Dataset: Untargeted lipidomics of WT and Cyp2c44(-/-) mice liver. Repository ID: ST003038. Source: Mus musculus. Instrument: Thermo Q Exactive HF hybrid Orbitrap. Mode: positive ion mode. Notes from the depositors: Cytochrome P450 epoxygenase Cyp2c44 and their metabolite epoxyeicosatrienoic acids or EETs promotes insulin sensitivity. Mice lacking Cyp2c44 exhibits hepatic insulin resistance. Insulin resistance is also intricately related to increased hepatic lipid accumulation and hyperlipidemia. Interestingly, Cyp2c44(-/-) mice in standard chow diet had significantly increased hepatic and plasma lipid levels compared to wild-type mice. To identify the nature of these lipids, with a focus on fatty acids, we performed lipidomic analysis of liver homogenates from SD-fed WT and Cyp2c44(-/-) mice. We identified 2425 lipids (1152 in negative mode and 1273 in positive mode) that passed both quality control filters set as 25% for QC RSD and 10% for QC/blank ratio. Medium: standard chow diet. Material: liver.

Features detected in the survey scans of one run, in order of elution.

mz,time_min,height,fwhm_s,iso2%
339.2894,6.51,1.3e6,6,-
938.5626,6.51,1.3e6,17,-
408.2229,6.51,1.3e6,6,-
436.2540,6.51,1.2e6,30,-
449.3979,6.51,1.2e6,6,-
496.4354,6.51,1.2e6,8,-
448.2538,6.51,1.2e6,6,-
450.2694,6.51,1.2e6,8,-
758.5734,6.51,1.2e6,5,-
756.4822,6.51,1.2e6,5,-
506.4197,6.51,1.1e6,4,-
591.4600,6.51,1.1e6,5,-
472.3631,6.51,1.1e6,4,-
490.3734,6.51,1.1e6,4,-
596.4885,6.51,1.1e6,9,-
826.4834,6.51,1.1e6,3,-
425.2872,6.51,1.1e6,3,-
813.5497,6.51,1.1e6,5,-
626.5001,6.51,1.1e6,25,-
479.2984,6.51,1.1e6,4,-
453.2611,6.51,1.0e6,4,-
558.4737,6.51,1.0e6,7,-
610.5059,6.51,1.0e6,18,-
493.3869,6.51,1.0e6,6,-
718.4284,6.51,1.0e6,4,-
365.3415,6.51,1.0e6,12,-
405.3343,6.51,1.0e6,4,-
528.4266,6.51,9.9e5,13,-
507.4404,6.51,9.7e5,5,-
400.3783,6.51,9.7e5,5,-
770.4972,6.51,9.7e5,4,-
672.5411,6.51,9.7e5,9,-
612.4867,6.51,9.5e5,8,-
501.3914,6.51,9.4e5,5,-
381.1520,6.51,9.3e5,4,-
409.1835,6.51,9.2e5,4,-
302.3054,6.51,9.2e5,4,-
450.3576,6.52,5.5e6,5,-
503.4070,6.52,4.7e6,4,-
455.3132,6.52,3.8e6,4,-
